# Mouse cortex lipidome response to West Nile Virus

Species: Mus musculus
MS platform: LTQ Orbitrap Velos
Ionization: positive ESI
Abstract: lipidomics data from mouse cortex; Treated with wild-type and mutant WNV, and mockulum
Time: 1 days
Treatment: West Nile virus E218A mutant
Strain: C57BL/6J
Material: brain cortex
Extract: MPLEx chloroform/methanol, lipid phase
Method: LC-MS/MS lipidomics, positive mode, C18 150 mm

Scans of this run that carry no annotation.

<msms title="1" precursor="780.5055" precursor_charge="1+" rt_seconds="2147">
<Mz>184.041 311.310 341.299 389.433 436.823 496.877 500.280 512.371 514.317 531.550 600.711 621.641 639.713 682.488 700.779 721.526 736.628 744.557</Mz>
<int>743 146 129 101 127 186 83 131 95 67 157 120 1000 231 38 95 144 131</int>
</msms>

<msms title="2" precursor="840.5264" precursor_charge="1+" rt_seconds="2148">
<Mz>183.892 402.084 478.414 508.227 578.660 616.424 655.689 661.685 663.598 681.528 699.308 717.522 760.826 781.856 786.710 804.829 808.533 822.500</Mz>
<int>118 226 169 111 92 291 463 413 289 214 134 272 257 543 388 106 158 1000</int>
</msms>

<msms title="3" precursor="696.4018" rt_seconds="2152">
<Mz>187.070 513.318 598.401 613.953 642.634 678.623 679.404 682.226</Mz>
<int>466 529 483 764 1000 649 357 469</int>
</msms>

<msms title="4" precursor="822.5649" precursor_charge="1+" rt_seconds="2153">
<Mz>184.098 207.096 341.289 367.290 402.158 521.546 556.263 566.242 567.228 655.699 663.628 681.442 698.727 724.739 763.523 767.249 786.824 804.507</Mz>
<int>187 71 114 63 72 169 136 82 198 161 248 1000 118 193 219 127 91 726</int>
</msms>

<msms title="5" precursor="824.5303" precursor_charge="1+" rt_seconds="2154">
<Mz>95.086 105.070 117.069 119.085 124.999 143.085 167.979 184.073 185.076 185.990 294.315 341.303 389.205 480.244 485.205 503.214 568.239 781.437</Mz>
<int>46 45 39 41 54 38 182 1000 66 68 95 45 220 74 162 58 121 53</int>
</msms>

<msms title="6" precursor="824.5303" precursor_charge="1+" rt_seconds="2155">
<Mz>184.029 341.351 389.166 480.340 481.227 503.341 546.236 568.218 569.229 665.640 672.530 673.562 683.624 737.642 765.463 781.544 788.650 806.477</Mz>
<int>111 80 243 314 74 103 123 615 325 79 84 85 157 117 158 138 163 1000</int>
</msms>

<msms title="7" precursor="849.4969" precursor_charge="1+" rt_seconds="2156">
<Mz>327.361 328.199 566.233 618.322 665.543 701.427 752.398 763.517 780.490 789.726 790.469 794.544 800.540 806.652 807.478 808.677 832.490 833.544</Mz>
<int>139 117 119 142 1000 150 129 120 263 250 139 129 135 177 168 117 347 293</int>
</msms>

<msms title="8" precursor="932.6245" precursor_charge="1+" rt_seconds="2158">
<Mz>510.470 565.304 592.251 621.267 622.579 648.739 747.548 791.425 792.351 845.430 859.414 860.470 872.484 873.568 874.500 888.908 906.155 914.587</Mz>
<int>37 51 46 1000 63 56 66 92 41 210 58 52 39 80 94 39 48 236</int>
</msms>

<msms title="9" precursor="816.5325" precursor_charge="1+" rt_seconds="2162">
<Mz>184.023 310.324 311.251 341.290 342.295 479.420 602.552 603.523 620.506 621.493 640.508 658.580 676.575 738.521 756.410 774.556 781.569 799.532</Mz>
<int>38 50 34 103 76 28 31 57 95 202 111 253 131 83 161 40 140 1000</int>
</msms>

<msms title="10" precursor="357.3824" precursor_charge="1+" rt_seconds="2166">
<Mz>113.068 115.068 133.036 147.094 159.077 165.075 177.056 189.130 226.238 227.128 245.130 247.251 270.255 283.301 294.195 339.253</Mz>
<int>42 187 170 30 25 31 32 32 54 194 1000 51 42 47 36 114</int>
</msms>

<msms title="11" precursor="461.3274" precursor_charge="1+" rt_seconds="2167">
<Mz>170.139 206.030 208.049 266.320 322.303 360.253 378.258 408.360 443.367 444.313 461.325</Mz>
<int>20 56 88 21 368 94 260 22 673 1000 291</int>
</msms>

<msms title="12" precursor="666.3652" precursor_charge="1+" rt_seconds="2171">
<Mz>215.142 223.051 271.205 279.114 335.176 433.152 453.121 509.184 565.246 621.309</Mz>
<int>34 44 72 99 102 62 90 416 133 1000</int>
</msms>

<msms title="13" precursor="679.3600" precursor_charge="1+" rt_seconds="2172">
<Mz>232.959 255.215 317.255 366.074 410.222 423.148 439.256 461.316 485.440 494.582 515.155 594.534 616.482 618.109 619.334 621.370 645.242 661.381</Mz>
<int>335 233 195 459 475 276 386 238 230 486 449 448 306 236 279 214 241 1000</int>
</msms>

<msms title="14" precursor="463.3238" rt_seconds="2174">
<Mz>208.024 209.049 210.057 322.333 323.328 324.377 361.351 362.278 378.252 379.265 380.272 444.420 445.363 446.316 447.104 463.330</Mz>
<int>65 25 64 300 133 22 33 61 21 85 192 337 1000 822 22 267</int>
</msms>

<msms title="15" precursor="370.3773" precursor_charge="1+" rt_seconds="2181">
<Mz>122.864 181.174 203.092 214.900 241.236 242.285 281.028 282.036 296.170 307.279 310.875 324.030 325.203 327.055 328.052 328.966 352.381 353.203</Mz>
<int>97 109 170 90 102 87 116 140 178 137 100 128 360 121 1000 312 681 395</int>
</msms>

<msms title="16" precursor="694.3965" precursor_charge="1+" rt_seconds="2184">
<Mz>200.119 353.213 354.014 419.390 437.290 526.446 543.157 579.359 602.435 609.096 612.046 622.667 637.527 638.212 652.333 675.714 676.625 677.629</Mz>
<int>220 1000 979 204 257 281 194 327 432 323 201 341 667 576 197 402 576 406</int>
</msms>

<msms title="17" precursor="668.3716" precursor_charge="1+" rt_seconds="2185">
<Mz>271.205 272.208 279.114 280.117 335.176 336.180 337.182 434.156 435.158 454.125 455.127 509.185 510.187 511.190 566.248 567.252 622.312 623.314</Mz>
<int>36 37 49 50 28 48 38 36 36 52 58 30 179 284 32 86 118 1000</int>
</msms>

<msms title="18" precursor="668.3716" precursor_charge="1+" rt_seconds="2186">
<Mz>622.289 623.339</Mz>
<int>107 1000</int>
</msms>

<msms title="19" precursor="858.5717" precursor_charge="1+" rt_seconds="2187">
<Mz>110.021 120.966 124.999 184.073 207.997 651.527 673.517</Mz>
<int>43 168 55 1000 389 23 26</int>
</msms>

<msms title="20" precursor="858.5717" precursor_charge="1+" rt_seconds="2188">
<Mz>184.007 207.941 506.502 648.590 650.856 651.547 662.466 673.525 678.720 760.627 770.847 771.482 772.291 798.544 799.529 815.571 822.539 840.605</Mz>
<int>131 125 26 77 27 204 69 1000 26 137 41 727 27 32 41 83 173 586</int>
</msms>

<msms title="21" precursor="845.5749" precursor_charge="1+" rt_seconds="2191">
<Mz>163.111 184.073 194.136 213.937 219.173 295.146 350.844 392.194 418.423 522.505 551.234 637.826 662.481 704.493 721.497 786.456</Mz>
<int>171 292 38 32 1000 38 39 38 34 33 41 35 269 220 174 76</int>
</msms>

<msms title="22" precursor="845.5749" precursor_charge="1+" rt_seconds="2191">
<Mz>219.180 576.326 631.684 632.391 659.935 660.876 662.523 688.438 704.594 705.588 721.587 722.483 785.561 786.571 801.322 802.517 809.553 827.510</Mz>
<int>144 1000 65 596 74 111 72 75 174 61 182 130 154 865 65 470 145 821</int>
</msms>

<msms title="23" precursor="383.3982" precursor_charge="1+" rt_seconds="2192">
<Mz>122.950 169.076 175.198 183.140 199.150 200.091 215.244 236.166 247.257 301.310 311.293 327.084 329.160 341.150 354.905 364.087 365.379 369.350</Mz>
<int>135 80 132 157 64 132 110 50 231 121 250 71 75 91 149 63 1000 45</int>
</msms>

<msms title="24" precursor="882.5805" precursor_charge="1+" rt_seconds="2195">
<Mz>183.939 400.269 506.357 524.420 542.322 616.359 634.466 646.347 648.477 664.446 697.512 795.548 822.550 824.679 846.588 864.587 865.410</Mz>
<int>163 53 57 251 56 22 28 22 87 130 102 150 27 26 177 1000 40</int>
</msms>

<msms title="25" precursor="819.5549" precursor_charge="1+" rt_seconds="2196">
<Mz>219.131 537.289 576.513 577.454 578.384 633.306 634.431 678.575 689.412 690.439 721.519 757.845 758.474 760.565 776.451 783.472 787.529 801.565</Mz>
<int>98 112 105 280 501 419 759 199 139 327 162 81 102 393 464 321 182 1000</int>
</msms>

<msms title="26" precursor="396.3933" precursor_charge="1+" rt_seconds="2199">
<Mz>191.180 204.932 223.051 233.278 262.091 283.142 291.355 295.027 298.089 307.094 310.838 318.119 322.168 337.935 341.761 378.197 379.298 384.129</Mz>
<int>70 70 1000 96 185 50 115 126 190 120 247 153 53 173 175 328 245 111</int>
</msms>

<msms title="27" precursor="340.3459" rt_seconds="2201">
<Mz>199.128 242.208 255.205 256.215 270.223 284.300 303.267 304.262 305.269 322.279 323.303</Mz>
<int>23 25 21 24 22 30 30 32 445 67 1000</int>
</msms>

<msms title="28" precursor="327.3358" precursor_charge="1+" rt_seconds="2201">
<Mz>95.049 95.086 98.984 109.101 123.116 137.023 152.061 153.069 164.920 171.079 215.025 215.070 228.092 229.101 233.035 234.040 251.046 319.212</Mz>
<int>34 66 1000 49 44 61 66 318 49 71 69 51 74 131 570 57 248 31</int>
</msms>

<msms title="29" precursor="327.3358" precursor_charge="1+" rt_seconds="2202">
<Mz>109.067 123.015 161.181 171.080 178.885 181.062 199.113 213.163 223.128 242.265 251.001 257.119 267.228 271.160 283.087 295.162 309.262</Mz>
<int>46 286 178 103 150 133 83 214 132 365 1000 65 160 357 116 453 301</int>
</msms>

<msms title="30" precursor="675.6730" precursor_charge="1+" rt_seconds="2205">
<Mz>184.170 258.084 272.020 299.140 327.821 433.445 457.186 508.261 518.368 524.408 534.341 581.357 591.236 596.545 612.344 640.244 657.489 660.392</Mz>
<int>298 286 252 458 307 222 337 310 429 323 568 263 401 210 370 313 1000 583</int>
</msms>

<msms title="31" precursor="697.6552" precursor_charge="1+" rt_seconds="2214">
<Mz>285.149 337.375 369.198 371.397 416.220 441.224 469.473 470.424 497.493 535.901 549.560 573.595 577.746 599.519 636.693 637.474 654.541 655.421</Mz>
<int>64 49 65 68 44 50 275 45 112 69 50 80 93 1000 52 90 119 51</int>
</msms>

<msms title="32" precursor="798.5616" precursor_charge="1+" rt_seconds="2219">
<Mz>184.013 458.299 530.283 532.461 542.346 571.401 615.545 639.575 657.474 675.526 700.538 735.487 739.448 740.359 755.557 762.574 780.591 781.567</Mz>
<int>193 37 27 48 43 28 60 50 390 44 59 24 1000 32 57 31 506 33</int>
</msms>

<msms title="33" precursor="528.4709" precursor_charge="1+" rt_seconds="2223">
<Mz>180.170 252.230 311.357 339.247 367.376 381.349 387.326 443.408 447.348 451.540 455.524 456.512 465.500 470.422 483.362 492.659 510.471 511.482</Mz>
<int>93 108 144 129 85 133 209 137 169 117 115 168 200 240 900 175 737 1000</int>
</msms>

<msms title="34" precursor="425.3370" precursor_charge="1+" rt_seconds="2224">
<Mz>217.161 269.213 313.272 337.197 352.396 365.090 366.002 367.216 368.288 369.274 380.265 383.442 393.390 395.448 405.325 407.353 408.351 416.794</Mz>
<int>72 103 124 73 53 211 64 57 160 405 152 45 66 50 66 1000 149 45</int>
</msms>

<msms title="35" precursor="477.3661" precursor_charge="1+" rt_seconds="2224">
<Mz>109.102 137.060 170.096 181.059 208.069 210.084 222.085 235.080 336.325 337.328 338.330 362.240 376.258 394.267 432.322 445.318 459.331 460.316</Mz>
<int>53 43 84 103 292 151 47 100 508 50 41 42 160 1000 52 89 518 633</int>
</msms>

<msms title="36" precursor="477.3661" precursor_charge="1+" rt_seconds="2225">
<Mz>170.015 208.054 210.039 336.254 337.279 341.398 376.313 394.228 403.082 419.398 432.221 445.327 446.322 458.257 459.340 460.352 461.400 477.364</Mz>
<int>32 36 54 153 69 50 57 183 32 47 37 195 65 41 715 795 161 1000</int>
</msms>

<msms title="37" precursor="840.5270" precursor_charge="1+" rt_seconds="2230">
<Mz>184.083 207.970 341.285 482.304 580.417 606.557 620.436 655.750 660.474 663.596 681.537 699.569 742.747 779.448 781.439 797.563 804.527 822.505</Mz>
<int>107 71 133 35 40 44 386 62 58 111 78 315 74 37 91 246 182 1000</int>
</msms>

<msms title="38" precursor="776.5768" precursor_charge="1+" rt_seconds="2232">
<Mz>184.085 392.316 421.290 464.313 490.217 494.544 495.390 508.290 565.371 571.392 603.539 635.560 658.247 678.518 717.299 733.550 758.489 760.393</Mz>
<int>350 24 22 33 23 32 20 85 21 21 23 39 21 119 29 89 1000 40</int>
</msms>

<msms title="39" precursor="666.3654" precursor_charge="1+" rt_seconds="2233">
<Mz>215.142 223.051 271.205 279.114 335.176 433.153 453.121 509.184 565.246 621.309</Mz>
<int>35 46 75 95 107 62 82 400 117 1000</int>
</msms>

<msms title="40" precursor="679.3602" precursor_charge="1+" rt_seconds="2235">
<Mz>180.077 184.104 257.312 259.148 339.166 341.419 364.204 410.277 437.385 461.698 464.249 519.278 533.721 617.658 619.183 621.323 654.882 661.572</Mz>
<int>194 252 257 268 185 253 305 122 146 164 186 355 157 101 133 145 211 1000</int>
</msms>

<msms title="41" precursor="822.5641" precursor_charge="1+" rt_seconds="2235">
<Mz>125.000 184.073 341.304 370.172 384.252 386.168 431.242 604.335 639.491 663.494 681.503 699.518 779.481</Mz>
<int>20 1000 72 37 22 67 26 51 104 78 157 30 24</int>
</msms>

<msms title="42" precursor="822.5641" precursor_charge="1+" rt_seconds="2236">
<Mz>184.019 370.214 386.230 556.284 604.500 637.583 663.608 681.624 699.580 724.582 735.444 762.393 763.521 766.605 779.630 786.657 804.561 805.305</Mz>
<int>149 43 89 91 234 39 60 368 88 97 52 54 551 93 251 92 1000 37</int>
</msms>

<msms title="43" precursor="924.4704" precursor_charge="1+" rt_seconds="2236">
<Mz>124.937 142.948 509.203 735.493 837.442</Mz>
<int>143 110 1000 42 411</int>
</msms>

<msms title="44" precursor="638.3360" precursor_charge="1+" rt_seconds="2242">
<Mz>107.041 184.073 337.025 338.027 375.134 376.116 393.084 394.091 411.802 431.177 432.179 469.109 470.112 501.778 525.177 526.182 581.238 582.244</Mz>
<int>29 41 72 46 29 38 149 122 30 155 301 45 66 31 125 411 153 1000</int>
</msms>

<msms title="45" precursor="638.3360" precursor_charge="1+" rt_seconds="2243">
<Mz>281.108 523.624 525.286 526.264 551.060 581.471 582.373 591.496 606.419 620.509 621.511</Mz>
<int>33 26 21 30 23 67 1000 27 35 53 46</int>
</msms>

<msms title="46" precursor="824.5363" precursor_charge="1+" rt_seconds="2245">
<Mz>91.054 93.070 95.085 105.069 117.069 119.085 125.000 131.085 146.981 167.979 184.073 185.076 294.315 341.306 389.206 568.241 641.513 683.521</Mz>
<int>37 56 48 41 40 49 70 49 36 116 1000 69 190 39 49 43 70 61</int>
</msms>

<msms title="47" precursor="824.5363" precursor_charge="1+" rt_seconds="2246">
<Mz>184.076 392.357 397.268 433.278 556.297 639.584 641.613 665.566 683.737 737.568 748.524 763.508 765.489 766.423 781.615 788.657 806.584 807.624</Mz>
<int>40 49 27 88 31 45 26 83 250 39 246 46 189 37 55 128 1000 38</int>
</msms>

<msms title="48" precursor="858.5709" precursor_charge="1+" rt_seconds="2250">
<Mz>110.021 120.966 184.073 207.997 509.203 531.186 549.193 651.532 673.514 675.454 760.425 771.491</Mz>
<int>38 166 671 1000 159 40 34 187 341 39 107 55</int>
</msms>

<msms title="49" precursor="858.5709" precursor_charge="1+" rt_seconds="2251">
<Mz>207.916 509.185 531.244 623.614 651.656 673.535 718.591 735.805 760.488 771.535 772.622 798.579 799.505 800.553 814.856 815.499 840.563 841.500</Mz>
<int>94 262 40 34 196 1000 47 29 271 582 42 72 414 52 26 33 144 29</int>
</msms>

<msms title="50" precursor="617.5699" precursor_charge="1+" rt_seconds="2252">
<Mz>157.121 187.121 194.174 233.269 255.197 289.337 341.371 392.197 455.520 498.427 509.241 531.423 532.114 543.170 545.497 561.532 573.023 615.124</Mz>
<int>189 325 273 282 209 171 410 390 372 650 426 1000 882 332 260 707 209 308</int>
</msms>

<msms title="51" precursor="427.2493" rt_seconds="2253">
<Mz>111.011 128.979 164.882 178.915 194.920 246.969 260.989 262.868 269.126 287.131 329.072 343.017 345.146 347.129 382.294 409.332 410.361 411.253</Mz>
<int>34 152 35 381 32 608 641 31 1000 226 724 41 39 31 31 45 36 37</int>
</msms>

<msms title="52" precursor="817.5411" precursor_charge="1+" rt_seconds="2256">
<Mz>183.998 341.229 457.296 481.207 497.379 511.520 560.403 632.500 640.427 659.240 676.591 694.647 719.580 723.373 758.640 773.532 774.525 799.539</Mz>
<int>265 166 800 1000 283 150 151 375 158 215 535 172 696 163 456 250 454 445</int>
</msms>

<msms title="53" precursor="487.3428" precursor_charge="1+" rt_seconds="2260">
<Mz>206.049 208.005 348.310 349.309 386.289 404.291 405.317 469.370 470.335 471.324</Mz>
<int>42 77 318 56 72 229 29 647 1000 207</int>
</msms>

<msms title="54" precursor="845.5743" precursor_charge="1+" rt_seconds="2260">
<Mz>163.111 184.073 219.173 346.176 364.185 470.228 487.346 661.474 662.481 704.491 786.460 802.468</Mz>
<int>430 132 1000 83 220 131 25 28 305 45 26 46</int>
</msms>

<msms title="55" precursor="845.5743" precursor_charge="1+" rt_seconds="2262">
<Mz>219.152 470.230 526.378 576.281 632.344 688.354 744.444 745.579 785.469 786.557 802.487 827.518</Mz>
<int>65 70 69 47 255 1000 63 23 25 167 23 81</int>
</msms>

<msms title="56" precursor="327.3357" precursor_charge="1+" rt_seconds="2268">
<Mz>95.086 98.984 109.102 135.079 152.061 153.069 164.919 171.080 174.992 215.025 215.068 228.091 229.101 233.036 234.039 251.046 291.059 309.220</Mz>
<int>52 1000 38 38 100 328 40 76 61 41 42 48 117 581 86 291 45 46</int>
</msms>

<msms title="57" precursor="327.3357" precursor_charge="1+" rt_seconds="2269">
<Mz>175.069 177.139 183.168 245.094 250.922 267.102 281.237 282.181 291.297 309.285 310.248</Mz>
<int>155 33 21 20 1000 93 282 52 29 211 41</int>
</msms>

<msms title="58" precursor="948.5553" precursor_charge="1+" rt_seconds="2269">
<Mz>92.935 126.944 286.990 395.677 410.364 489.073 509.204 510.207 511.207 524.898 532.188 550.199 785.533 828.479 859.421 860.430 861.429 862.434</Mz>
<int>48 50 233 48 55 45 269 272 242 50 98 81 57 79 65 152 1000 151</int>
</msms>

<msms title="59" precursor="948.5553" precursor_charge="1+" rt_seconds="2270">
<Mz>286.950 511.325 618.643 619.314 620.336 684.625 807.372 828.635 850.859 859.455 860.501 861.606 862.517 863.651 904.898 930.503 931.427 939.663</Mz>
<int>75 44 58 83 53 203 54 45 51 63 301 1000 145 100 41 121 78 71</int>
</msms>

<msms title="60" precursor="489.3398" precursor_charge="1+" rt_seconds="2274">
<Mz>170.046 208.031 209.038 210.134 292.308 348.379 349.299 350.372 387.115 388.354 405.279 406.277 407.326 470.352 471.360 472.319 473.332 489.341</Mz>
<int>25 63 24 67 31 263 147 40 33 83 67 236 26 297 1000 997 188 329</int>
</msms>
